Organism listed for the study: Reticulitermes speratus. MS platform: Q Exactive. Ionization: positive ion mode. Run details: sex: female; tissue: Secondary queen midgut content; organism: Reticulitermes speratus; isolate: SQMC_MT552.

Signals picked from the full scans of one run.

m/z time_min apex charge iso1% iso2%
657.4859 37.53 9.5e6 1 43 13
641.5118 37.53 4.1e6 1 44 9
601.5190 37.53 3.3e5 1 34 -
339.2889 37.53 3.0e5 1 21 -
337.2734 37.53 2.4e5 1 26 -
703.4822 37.53 2.3e5 1 55 -
664.5878 37.56 4.0e5 1 53 13
619.5296 37.56 2.4e5 1 33 -
662.5719 37.56 1.9e5 1 46 -
758.2225 37.66 1.1e6 1 70 55
565.5670 37.75 8.9e5 1 39 9
598.5410 37.75 3.2e5 1 42 8
619.4703 37.75 2.8e5 1 40 9
760.5861 37.79 2.9e5 1 48 14
772.5864 37.82 1.9e5 1 55 22
626.5358 37.91 1.6e5 1 41 -
645.4860 37.95 3.1e5 1 43 15
914.7245 37.95 1.8e5 1 73 22
624.5566 37.98 4.3e5 1 44 13
629.5119 37.98 1.6e5 - - -
774.6376 38.05 3.9e5 1 50 -
552.5144 38.11 6.8e5 1 39 10
573.4435 38.11 1.5e5 1 39 -
573.9007 38.14 3.0e5 1 21 -
574.5561 38.18 3.5e5 1 37 -
712.6092 38.18 2.5e5 1 44 -
770.6511 38.18 2.3e5 1 50 21
791.5814 38.18 1.4e5 1 49 -
730.5754 38.25 1.4e6 1 45 -
626.5359 38.25 4.7e5 1 43 11
752.5571 38.25 2.9e5 1 40 -
768.5311 38.25 2.0e5 1 42 18
662.5725 38.25 1.9e5 1 38 15
647.4650 38.25 1.8e5 1 43 -
645.4859 38.28 2.0e5 1 39 -
738.6251 38.34 2.3e6 1 46 13
798.6821 38.34 1.8e5 1 61 20
612.5566 38.37 2.6e6 1 43 9
633.4859 38.37 1.8e6 1 43 11
759.5540 38.37 1.0e6 1 48 17
617.5119 38.37 8.9e5 1 39 7
743.5803 38.37 4.2e5 1 46 12
819.6121 38.37 1.4e5 1 58 34
698.2557 38.44 3.5e5 1 60 39
732.5910 38.47 1.1e6 1 50 11
796.6670 38.47 2.0e5 1 56 -
673.4806 38.47 1.8e5 - - -
770.5472 38.47 1.8e5 1 47 -
785.5698 38.50 7.1e5 1 52 19
607.4704 38.50 2.8e5 1 32 -
769.5959 38.50 2.8e5 1 53 -
754.5728 38.50 2.4e5 1 53 -
586.5409 38.50 2.2e5 1 46 -
842.6722 38.50 1.6e5 1 39 21
764.6406 38.54 1.5e6 1 54 15
664.5519 38.54 2.0e5 1 47 -
591.4965 38.54 1.5e5 1 42 -
824.6961 38.64 1.4e5 - - -
594.5824 38.64 1.4e5 1 35 -
816.6478 38.67 3.7e5 1 61 19
819.6843 38.67 1.7e5 1 52 -
612.5567 38.70 1.3e7 1 41 8
633.4859 38.70 7.4e6 1 41 12
617.5117 38.70 3.6e6 1 41 9
652.5515 38.70 4.9e5 1 41 9
577.5184 38.70 4.5e5 1 50 8
313.2732 38.70 3.6e5 1 21 -
726.6247 38.70 2.2e5 1 49 -
679.4823 38.70 2.1e5 1 51 18
595.5302 38.70 1.3e5 1 52 -
757.5954 38.79 1.9e5 - - -
640.5524 38.83 2.7e5 1 41 -
736.6089 38.83 2.5e5 1 48 -
774.5722 38.83 2.1e5 1 35 -
784.6658 38.83 1.3e5 1 63 -
822.6827 38.86 3.4e5 1 48 -
419.3157 38.86 2.8e5 - - -
489.8166 38.86 1.8e5 - - -
789.4582 38.86 1.4e5 - - -
638.5726 38.90 5.4e7 1 44 10
659.5016 38.90 1.7e7 1 42 13
643.5272 38.90 8.6e6 1 42 10
678.5671 38.90 2.5e6 1 54 12
339.2892 38.90 2.2e6 1 23 -
603.5342 38.90 1.6e6 1 42 11
752.6404 38.90 1.6e6 1 48 15
666.6035 38.90 1.0e6 1 47 11
621.5455 38.90 6.7e5 1 31 -
705.4977 38.90 5.5e5 1 59 17
699.4964 38.90 4.7e5 1 44 -
711.5153 38.90 3.4e5 1 41 -
1264.0677 38.90 3.2e5 1 88 -
727.4893 38.90 2.8e5 1 46 -
734.5145 38.90 2.4e5 - - -
720.4624 38.90 2.2e5 1 67 -
1280.0424 38.90 2.2e5 - - -
773.4857 38.90 1.8e5 1 49 -
703.5091 38.90 1.8e5 1 29 -
682.5785 38.90 1.7e5 1 62 -
652.5877 38.90 1.5e5 - - -
743.4622 38.90 1.4e5 - - -
812.6970 38.90 1.3e5 1 37 -
790.6563 38.94 3.0e6 1 56 14
773.5697 38.94 5.0e5 - - -
594.5825 38.94 3.1e5 1 34 -
850.7137 38.94 2.3e5 1 60 27
750.6249 38.94 2.3e5 1 45 -
758.6062 38.97 1.2e6 1 43 17
811.5857 38.97 9.4e5 1 52 19
662.5719 38.97 8.1e5 1 38 12
795.6114 38.97 3.5e5 1 55 14
683.5001 38.97 2.7e5 1 56 -
780.5886 38.97 1.7e5 - - -
667.5276 38.97 1.6e5 - - -
246.1013 39.00 2.4e5 - - -
871.6436 39.00 1.4e5 - - -
832.2414 39.03 4.7e5 1 83 64
782.6512 39.03 3.6e5 1 54 -
770.6514 39.03 2.4e5 1 43 -
774.6022 39.03 2.3e5 1 77 20
808.6669 39.21 4.6e5 1 58 23
796.6668 39.21 2.8e5 1 50 -
817.5963 39.21 1.7e5 1 50 -
626.5724 39.24 1.4e6 1 43 9
647.5016 39.24 8.9e5 1 42 14
631.5277 39.24 4.6e5 1 44 10
664.5879 39.24 1.8e5 1 38 -
778.6562 39.30 3.1e5 1 54 -
799.5857 39.30 1.3e5 1 56 -
785.5697 39.33 1.7e5 - - -
626.5722 39.60 6.0e5 1 38 9
647.5015 39.60 4.5e5 1 42 11
631.5279 39.60 2.1e5 1 44 -
593.5983 39.63 4.9e5 1 45 11
896.7138 39.70 2.6e5 1 57 -
652.5882 39.70 1.7e5 1 41 10
736.6455 39.74 1.5e5 1 64 -
772.2746 39.80 3.5e5 1 67 54
819.6118 39.83 4.3e5 1 53 20
664.5881 39.83 1.4e5 1 43 -
798.6823 39.86 7.8e5 1 56 18
740.6408 39.86 5.2e5 1 57 14
761.5697 39.86 2.3e5 1 48 15
803.6375 39.86 2.0e5 1 48 -
588.5026 39.92 1.9e7 1 38 7
609.4316 39.92 4.5e6 1 40 12
571.4753 39.92 2.5e6 1 36 5
593.4575 39.92 2.4e6 1 36 7
616.5335 39.92 5.9e5 1 36 10
846.6307 39.92 3.1e5 - - -
591.5024 39.92 2.7e5 1 23 -
687.4963 39.95 2.5e5 1 47 17
766.6565 39.99 8.7e6 1 52 15
787.5858 39.99 2.9e6 1 51 19
824.6982 39.99 1.5e6 1 48 -
771.6115 39.99 1.2e6 1 49 14
826.7123 39.99 8.3e5 1 51 14
829.6534 39.99 2.8e5 1 60 -
831.6664 39.99 2.2e5 1 59 16
784.6670 39.99 1.5e5 1 45 -
467.3733 39.99 1.4e5 1 25 -
654.5673 40.03 1.6e6 1 42 13
845.6274 40.03 6.3e5 - - -
675.4965 40.03 4.8e5 1 32 -
847.6418 40.03 4.4e5 1 55 18
620.5767 40.03 2.0e5 1 58 -
808.7033 40.03 1.7e5 1 44 -
659.5227 40.03 1.7e5 - - -
666.5673 40.06 6.2e5 1 44 14
493.3889 40.06 2.8e5 1 42 8
834.7191 40.06 2.0e5 - - -
792.6722 40.09 1.4e7 1 52 15
797.6270 40.09 1.9e6 1 56 17
852.7296 40.09 1.2e6 1 59 17
820.7031 40.09 2.4e5 1 63 22
810.6818 40.12 2.6e5 1 51 -
813.6011 40.16 5.4e6 1 50 19
873.6588 40.16 7.7e5 1 52 20
640.5880 40.16 6.0e5 1 42 -
760.6222 40.16 4.6e5 1 45 15
857.6847 40.16 3.7e5 1 57 19
906.2603 40.16 3.2e5 1 86 77
645.5432 40.16 1.6e5 1 48 -
680.5830 40.19 5.3e6 1 47 11
701.5123 40.19 1.8e6 1 39 12
685.5382 40.19 5.5e5 1 46 14
614.5722 40.26 2.3e5 1 39 -
635.5017 40.29 1.7e5 1 47 -
754.6563 40.29 1.5e5 1 55 16
640.5882 40.42 7.8e6 1 44 10
661.5173 40.42 4.8e6 1 41 13
645.5432 40.42 2.2e6 1 46 10
780.6720 40.42 8.3e5 1 52 13
801.6010 40.42 3.3e5 1 55 18
605.5499 40.42 3.0e5 1 42 -
341.3046 40.42 2.1e5 1 19 -
339.2891 40.42 1.9e5 1 17 -
666.6036 40.49 1.7e5 1 49 -
643.5064 40.52 2.5e5 1 39 -
622.5773 40.52 2.4e5 1 36 -
